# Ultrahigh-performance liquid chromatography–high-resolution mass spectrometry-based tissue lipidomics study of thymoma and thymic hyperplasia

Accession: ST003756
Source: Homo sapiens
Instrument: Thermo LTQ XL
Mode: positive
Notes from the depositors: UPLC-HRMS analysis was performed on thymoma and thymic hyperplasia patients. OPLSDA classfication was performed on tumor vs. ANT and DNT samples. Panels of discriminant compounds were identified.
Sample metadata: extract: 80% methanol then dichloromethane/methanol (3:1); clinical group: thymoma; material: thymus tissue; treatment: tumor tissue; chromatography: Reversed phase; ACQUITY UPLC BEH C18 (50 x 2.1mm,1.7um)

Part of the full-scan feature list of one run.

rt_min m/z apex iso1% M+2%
9.10 810.347 2.6e4 80 -
9.10 760.360 2.5e4 90 -
9.10 810.257 1.9e4 147 -
9.10 848.554 1.9e4 - -
9.10 813.288 1.8e4 - -
9.10 618.149 1.8e4 - -
9.10 810.277 1.8e4 150 -
9.10 760.248 1.5e4 - -
9.10 813.243 1.2e4 - -
9.10 810.242 1.2e4 - -
9.12 811.682 5.3e4 - -
9.12 810.816 2.4e4 - -
9.12 810.333 2.2e4 120 -
9.12 707.576 2.1e4 - -
9.12 776.540 1.6e4 - -
9.12 810.955 1.5e4 - -
9.12 524.485 1.5e4 - -
9.12 810.228 1.5e4 - -
9.12 315.384 1.3e4 - -
9.12 811.835 1.3e4 - -
9.13 810.525 1.1e5 - -
9.13 810.669 1.0e5 - -
9.13 810.694 5.2e4 - -
9.13 810.774 2.9e4 - -
9.13 760.890 2.3e4 - -
9.13 796.574 2.1e4 - -
9.13 761.438 1.9e4 - -
9.13 810.319 1.8e4 148 -
9.13 811.749 1.8e4 - -
9.13 810.869 1.6e4 - -
9.13 202.778 1.5e4 - -
9.13 784.582 1.3e4 - -
9.15 634.538 1.1e5 48 10
9.15 810.516 6.9e4 - -
9.15 890.652 2.0e4 - -
9.15 810.906 1.9e4 - -
9.15 810.295 1.6e4 150 -
9.16 196.825 4.6e4 - -
9.16 812.530 2.3e4 - -
9.16 241.471 1.5e4 - -
